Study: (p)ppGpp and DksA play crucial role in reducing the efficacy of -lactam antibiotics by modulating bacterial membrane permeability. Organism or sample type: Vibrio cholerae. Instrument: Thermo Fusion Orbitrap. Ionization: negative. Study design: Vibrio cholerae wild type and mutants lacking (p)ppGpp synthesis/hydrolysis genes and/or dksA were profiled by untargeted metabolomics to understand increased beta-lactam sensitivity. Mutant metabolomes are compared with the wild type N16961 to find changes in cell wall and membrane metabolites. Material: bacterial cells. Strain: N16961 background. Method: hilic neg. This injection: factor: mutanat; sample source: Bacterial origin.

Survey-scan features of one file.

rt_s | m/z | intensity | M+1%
313 | 190.9331 | 3.1e4 | -
313 | 268.9707 | 2.6e4 | -
313 | 482.5594 | 2.4e4 | -
313 | 227.0329 | 2.2e4 | -
313 | 212.9808 | 2.0e4 | -
313 | 480.5622 | 2.0e4 | -
313 | 336.6915 | 1.8e4 | -
313 | 158.8466 | 1.4e4 | -
313 | 155.0097 | 1.4e4 | -
313 | 279.8395 | 1.4e4 | -
313 | 106.0409 | 1.4e4 | -
313 | 410.6241 | 1.3e4 | -
313 | 157.8625 | 9.6e3 | -
313 | 214.9290 | 9.4e3 | -
313 | 177.8447 | 8.9e3 | -
313 | 376.7546 | 8.9e3 | -
313 | 169.8770 | 7.6e3 | -
313 | 329.1527 | 7.3e3 | -
313 | 151.0399 | 7.2e3 | -
313 | 988.1089 | 7.1e3 | -
313 | 674.4070 | 7.1e3 | -
313 | 243.0277 | 6.8e3 | -
313 | 338.7987 | 6.8e3 | -
313 | 146.8666 | 5.8e3 | -
313 | 358.7836 | 5.5e3 | -
313 | 618.4453 | 5.1e3 | -
315 | 227.1402 | 5.9e4 | -
315 | 153.8685 | 5.5e4 | -
315 | 94.9249 | 5.4e4 | -
315 | 155.8655 | 3.5e4 | -
315 | 218.0670 | 3.2e4 | -
315 | 247.0405 | 3.1e4 | -
315 | 258.1461 | 3.0e4 | -
315 | 264.8661 | 1.4e4 | -
315 | 690.3807 | 1.2e4 | -
315 | 161.8422 | 1.1e4 | -
315 | 404.6324 | 1.0e4 | -
315 | 311.0999 | 9.9e3 | -
315 | 616.4481 | 9.3e3 | -
315 | 538.5210 | 9.1e3 | -
315 | 293.1146 | 9.0e3 | -
315 | 261.8926 | 8.9e3 | -
315 | 96.9219 | 8.3e3 | -
315 | 166.8605 | 7.3e3 | -
315 | 450.6873 | 6.8e3 | -
315 | 167.9971 | 6.2e3 | -
315 | 155.0461 | 6.2e3 | -
317 | 201.8020 | 2.4e4 | -
317 | 209.0667 | 2.0e4 | -
317 | 218.0517 | 1.3e4 | -
317 | 360.1778 | 1.2e4 | -
317 | 193.8156 | 1.1e4 | -
317 | 173.0567 | 1.1e4 | -
317 | 302.8220 | 7.4e3 | -
317 | 121.9438 | 7.1e3 | -
317 | 179.8418 | 6.4e3 | -
317 | 404.1146 | 5.9e3 | -
317 | 279.8581 | 5.5e3 | -
317 | 420.2507 | 5.4e3 | -
317 | 304.1515 | 5.2e3 | -
317 | 194.9058 | 5.0e3 | -
319 | 276.9886 | 5.0e4 | -
319 | 295.0673 | 3.4e4 | -
319 | 221.9764 | 2.4e4 | -
319 | 246.0209 | 1.5e4 | -
319 | 297.0829 | 1.3e4 | -
319 | 232.0052 | 1.2e4 | -
319 | 206.0023 | 1.1e4 | -
319 | 223.9736 | 7.8e3 | -
319 | 228.9078 | 7.7e3 | -
319 | 219.8554 | 7.0e3 | -
319 | 474.1730 | 6.5e3 | -
319 | 272.0626 | 5.8e3 | -
319 | 92.0252 | 5.3e3 | -
319 | 388.8772 | 5.0e3 | -
321 | 328.1074 | 2.7e4 | -
321 | 415.2201 | 1.1e4 | -
321 | 314.7309 | 9.8e3 | -
321 | 168.9141 | 8.4e3 | -
321 | 300.8694 | 6.8e3 | -
321 | 146.9658 | 6.1e3 | -
321 | 372.6897 | 4.9e3 | -
322 | 232.9755 | 2.3e4 | -
322 | 358.1986 | 1.7e4 | -
322 | 110.8999 | 1.1e4 | -
322 | 314.9446 | 6.8e3 | -
322 | 226.9367 | 6.1e3 | -
322 | 240.7982 | 5.9e3 | -
322 | 435.2698 | 5.7e3 | -
322 | 354.7443 | 5.5e3 | -
322 | 261.9788 | 5.1e3 | -
324 | 202.9874 | 5.5e4 | -
324 | 143.9155 | 8.1e3 | -
324 | 314.8850 | 7.8e3 | -
324 | 312.7337 | 6.7e3 | -
324 | 218.9598 | 6.5e3 | -
324 | 331.1625 | 6.4e3 | -
324 | 298.7570 | 6.2e3 | -
324 | 220.0488 | 5.5e3 | -
324 | 222.0620 | 5.1e3 | -
326 | 98.9667 | 2.3e4 | -
326 | 402.1175 | 1.8e4 | -
326 | 339.1411 | 1.3e4 | -
326 | 200.0331 | 1.1e4 | -
326 | 187.0098 | 1.1e4 | -
326 | 280.8117 | 8.8e3 | -
326 | 195.0510 | 8.7e3 | -
326 | 205.0830 | 8.5e3 | -
326 | 282.8089 | 8.4e3 | -
326 | 426.1621 | 8.3e3 | -
326 | 198.0748 | 7.3e3 | -
326 | 216.9078 | 6.7e3 | -
326 | 356.7416 | 6.6e3 | -
326 | 301.1519 | 6.5e3 | -
326 | 188.9717 | 6.1e3 | -
326 | 191.0561 | 5.9e3 | -
326 | 388.6638 | 5.1e3 | -
326 | 316.8825 | 5.1e3 | -
328 | 203.0561 | 5.8e4 | -
328 | 132.9463 | 5.7e4 | -
328 | 114.0558 | 4.0e4 | -
328 | 239.0774 | 3.9e4 | -
328 | 242.0519 | 3.8e4 | -
328 | 253.9993 | 3.4e4 | 10
328 | 91.0035 | 2.1e4 | -
328 | 326.1097 | 1.9e4 | -
328 | 187.1088 | 1.7e4 | -
328 | 149.0454 | 1.5e4 | -
328 | 229.9525 | 1.2e4 | -
328 | 327.9319 | 1.1e4 | -
328 | 296.1352 | 1.1e4 | -
328 | 251.0774 | 1.0e4 | -
328 | 477.1729 | 1.0e4 | -
328 | 500.6578 | 9.4e3 | 63
328 | 329.9291 | 8.9e3 | -
328 | 304.8576 | 8.3e3 | -
328 | 290.8406 | 7.2e3 | -
328 | 190.0370 | 6.7e3 | -
328 | 324.9138 | 6.4e3 | -
328 | 125.0243 | 6.2e3 | -
328 | 224.1657 | 6.2e3 | -
328 | 245.1144 | 6.0e3 | -
328 | 362.8982 | 5.4e3 | -
328 | 260.9804 | 5.3e3 | -
328 | 178.9429 | 5.2e3 | -
328 | 401.8645 | 5.2e3 | -
328 | 288.1567 | 5.0e3 | -
329 | 161.0454 | 5.7e4 | 9
329 | 143.0348 | 5.1e4 | -
329 | 146.0821 | 3.9e4 | -
329 | 237.0915 | 3.2e4 | -
329 | 225.0617 | 2.9e4 | -
329 | 214.0488 | 2.8e4 | -
329 | 85.0293 | 2.6e4 | -
329 | 258.9185 | 2.4e4 | -
329 | 103.0399 | 1.8e4 | -
329 | 360.1301 | 1.8e4 | -
329 | 190.0042 | 1.6e4 | -
329 | 359.1198 | 1.2e4 | -
329 | 220.9626 | 1.1e4 | -
329 | 332.8512 | 1.0e4 | -
329 | 240.9524 | 9.3e3 | -
329 | 200.0565 | 9.2e3 | -
329 | 408.7809 | 9.1e3 | -
329 | 334.8483 | 7.8e3 | -
329 | 158.0457 | 7.7e3 | -
329 | 242.9446 | 7.5e3 | -
329 | 306.8534 | 7.2e3 | -
329 | 194.9556 | 6.6e3 | -
329 | 230.9234 | 6.6e3 | -
329 | 403.8618 | 6.6e3 | -
329 | 406.7839 | 5.8e3 | -
329 | 170.9111 | 5.3e3 | -
329 | 380.7867 | 5.2e3 | -
329 | 262.0699 | 5.1e3 | -
329 | 127.0763 | 5.0e3 | -
329 | 174.0303 | 4.9e3 | -
331 | 113.0243 | 5.0e4 | -
331 | 278.0438 | 2.2e4 | 13
331 | 260.9158 | 8.1e3 | -
331 | 337.0546 | 7.6e3 | -
331 | 218.0225 | 7.5e3 | -
331 | 499.6500 | 7.5e3 | -
331 | 216.0515 | 7.5e3 | -
331 | 238.0253 | 7.2e3 | -
331 | 431.2150 | 7.0e3 | -
331 | 184.9857 | 6.8e3 | -
331 | 282.9630 | 6.6e3 | -
331 | 206.8790 | 5.7e3 | -
331 | 156.0665 | 5.1e3 | -
333 | 188.0564 | 1.6e4 | -
333 | 264.0282 | 1.2e4 | -
333 | 132.9944 | 1.1e4 | -
333 | 532.2629 | 9.7e3 | -
333 | 452.7239 | 9.1e3 | -
333 | 461.2256 | 6.0e3 | -
333 | 284.1618 | 5.9e3 | -
333 | 93.0344 | 5.3e3 | -
335 | 133.0324 | 2.7e4 | -
335 | 320.8326 | 2.0e4 | -
